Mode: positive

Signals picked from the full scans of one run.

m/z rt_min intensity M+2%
638.614 17.27 8.1e1 -
633.560 17.27 6.6e1 -
538.504 17.27 6.6e1 -
616.531 17.28 8.1e1 -
580.543 17.28 9.8e1 -
421.312 17.28 8.6e1 -
647.576 17.28 6.6e1 -
606.563 17.30 1.0e2 -
704.628 17.30 7.1e1 -
608.568 17.31 1.3e2 -
590.518 17.31 7.7e1 -
621.397 17.32 3.8e2 -
662.603 17.32 1.1e2 -
664.619 17.32 9.1e1 -
564.505 17.32 8.7e1 -
658.570 17.32 6.6e1 -
646.569 17.33 8.5e1 -
593.535 17.33 6.8e1 -
632.568 17.34 1.1e2 -
618.558 17.34 9.4e1 -
617.522 17.34 6.6e1 -
690.637 17.34 7.0e1 -
680.631 17.34 6.7e1 -
674.605 17.35 8.6e1 -
602.523 17.35 7.7e1 -
644.551 17.35 7.3e1 -
607.549 17.35 6.6e1 -
634.580 17.36 1.1e2 -
596.571 17.36 8.1e1 -
562.491 17.36 6.6e1 -
620.566 17.37 1.2e2 -
638.606 17.37 8.5e1 -
616.540 17.37 6.8e1 -
226.947 17.38 1.0e2 -
609.572 17.38 7.0e1 -
636.592 17.39 1.1e2 -
650.606 17.39 1.1e2 -
265.958 17.39 8.3e1 -
568.548 17.39 7.5e1 -
694.638 17.39 6.7e1 -
580.545 17.39 9.9e1 -
676.610 17.39 9.2e1 -
552.511 17.39 8.5e1 -
606.553 17.40 1.2e2 -
566.528 17.40 1.1e2 -
616.526 17.40 7.8e1 -
662.604 17.42 9.9e1 -
605.540 17.42 6.7e1 -
622.404 17.43 1.4e2 -
652.608 17.43 8.2e1 -
1022.554 17.43 8.1e1 -
797.452 17.44 9.2e3 -
798.465 17.44 4.0e3 9
792.505 17.44 1.1e3 -
731.383 17.44 7.8e2 -
865.443 17.44 4.7e2 19
613.445 17.44 3.9e2 -
821.481 17.44 3.6e2 17
813.434 17.44 1.7e2 -
904.458 17.44 1.4e2 -
765.392 17.44 9.5e1 -
834.407 17.44 8.5e1 -
771.411 17.45 1.2e3 15
691.356 17.45 6.4e2 12
1571.918 17.45 3.9e2 -
753.350 17.45 3.8e2 -
793.368 17.45 1.9e2 -
806.513 17.45 1.4e2 -
766.436 17.45 1.4e2 -
725.363 17.45 9.2e1 -
862.544 17.45 9.0e1 -
726.409 17.45 8.5e1 -
693.375 17.45 7.8e1 -
707.358 17.45 7.7e1 -
1001.413 17.45 7.3e1 -
1021.569 17.45 1.5e2 -
833.414 17.45 1.5e2 -
578.526 17.45 1.0e2 -
636.599 17.46 1.1e2 -
580.536 17.46 9.6e1 -
624.589 17.46 9.3e1 -
660.594 17.47 9.8e1 -
648.593 17.47 8.9e1 -
637.588 17.47 7.7e1 -
676.635 17.47 6.8e1 -
550.498 17.48 7.6e1 -
633.567 17.48 7.3e1 -
594.549 17.49 1.0e2 -
678.632 17.49 9.7e1 -
582.551 17.50 7.9e1 -
658.575 17.50 7.5e1 -
605.532 17.50 7.1e1 -
646.576 17.51 8.3e1 -
619.553 17.51 7.2e1 -
622.577 17.52 1.2e2 -
580.544 17.52 9.3e1 -
622.392 17.52 6.9e1 -
651.601 17.52 6.9e1 -
718.659 17.52 6.8e1 -
604.539 17.53 1.0e2 -
552.518 17.53 7.8e1 -
576.512 17.54 8.6e1 -
564.511 17.54 8.4e1 -
568.540 17.54 8.3e1 -
609.565 17.54 8.1e1 -
649.586 17.54 6.7e1 -
621.566 17.55 7.7e1 -
630.548 17.55 6.6e1 -
648.592 17.56 9.9e1 -
632.563 17.56 8.8e1 -
664.629 17.56 8.3e1 -
582.564 17.56 7.5e1 -
594.560 17.56 1.1e2 -
646.583 17.56 7.7e1 -
666.616 17.58 7.0e1 -
606.549 17.59 1.0e2 -
171.186 17.60 8.4e1 -
144.984 17.61 3.3e2 -
146.983 17.61 1.8e2 -
103.962 17.61 1.1e2 -
652.603 17.65 7.8e1 -
226.949 17.67 3.3e2 -
566.854 17.67 1.8e2 -
362.913 17.67 1.7e2 -
498.872 17.67 1.7e2 -
906.756 17.67 1.1e2 -
741.824 17.67 7.3e1 -
678.605 17.67 7.9e1 -
469.903 17.67 7.5e1 -
673.847 17.67 6.7e1 -
770.792 17.68 1.5e2 -
838.772 17.68 1.4e2 -
580.539 17.68 8.4e1 -
702.818 17.69 1.7e2 -
498.880 17.69 1.4e2 -
265.957 17.69 1.1e2 -
974.738 17.69 1.1e2 -
674.608 17.69 6.7e1 -
646.575 17.70 9.3e1 -
622.584 17.70 9.2e1 -
676.618 17.70 9.0e1 -
430.893 17.71 2.9e2 -
634.838 17.71 1.7e2 -
1042.720 17.71 8.4e1 -
635.574 17.71 7.5e1 -
1110.702 17.71 7.3e1 -
602.517 17.71 6.8e1 -
694.625 17.71 6.6e1 -
578.523 17.72 8.6e1 -
885.488 17.72 7.4e1 -
566.517 17.72 7.3e1 -
907.472 17.72 6.8e1 -
590.520 17.72 6.8e1 -
605.866 17.72 6.6e1 -
660.596 17.73 8.2e1 -
802.729 17.73 7.4e1 -
664.615 17.74 8.5e1 -
610.577 17.74 8.2e1 -
608.565 17.75 9.9e1 -
606.554 17.75 9.8e1 -
678.624 17.75 9.0e1 -
666.617 17.75 7.1e1 -
647.569 17.75 6.9e1 -
634.578 17.76 1.0e2 -
688.609 17.76 7.0e1 -
622.576 17.77 1.2e2 -
594.557 17.77 1.1e2 -
618.549 17.77 9.2e1 -
650.597 17.77 9.2e1 -
604.537 17.77 8.5e1 -
624.595 17.77 8.1e1 -
593.535 17.77 7.3e1 -
576.505 17.77 7.0e1 -
590.530 17.77 6.7e1 -
630.549 17.77 6.7e1 -
616.530 17.77 6.6e1 -
648.593 17.79 9.9e1 -
607.545 17.79 8.0e1 -
490.787 17.81 5.2e2 -
149.957 17.82 2.8e2 -
100.514 17.82 1.9e2 -
151.955 17.82 1.7e2 -
297.874 17.82 1.5e2 -
102.037 17.82 9.1e1 -
223.987 17.83 1.2e2 -
115.970 17.83 1.2e2 -
182.969 17.83 2.5e2 -
243.880 17.83 2.4e2 -
421.772 17.83 8.9e1 -
158.006 17.84 7.7e1 -
282.904 17.86 1.3e2 -
165.987 17.87 7.4e1 -
258.881 17.88 1.7e2 -
213.887 17.88 1.1e2 -
341.800 17.88 7.0e1 -
241.878 17.88 5.2e2 -
239.885 17.88 8.2e1 -
313.811 17.89 7.5e1 -
303.878 17.93 8.3e1 -
158.962 17.94 4.5e2 -
110.023 17.94 2.0e2 -
111.986 17.94 9.9e1 -
159.970 17.94 7.4e1 -
128.957 17.96 1.8e2 -
130.970 17.97 2.8e2 -
154.992 17.99 1.6e2 -
234.945 18.01 7.8e1 -
193.921 18.02 8.8e1 -
113.966 18.03 5.8e2 -
234.942 18.07 6.7e1 -
182.984 18.15 9.8e1 -
287.883 18.16 7.7e1 -
141.959 18.18 6.0e2 -
246.859 18.20 1.3e2 -
128.959 18.22 8.9e1 -
139.967 18.27 7.1e1 -
142.964 18.29 6.8e1 -
258.879 18.32 8.3e1 -
158.962 19.35 6.6e1 -
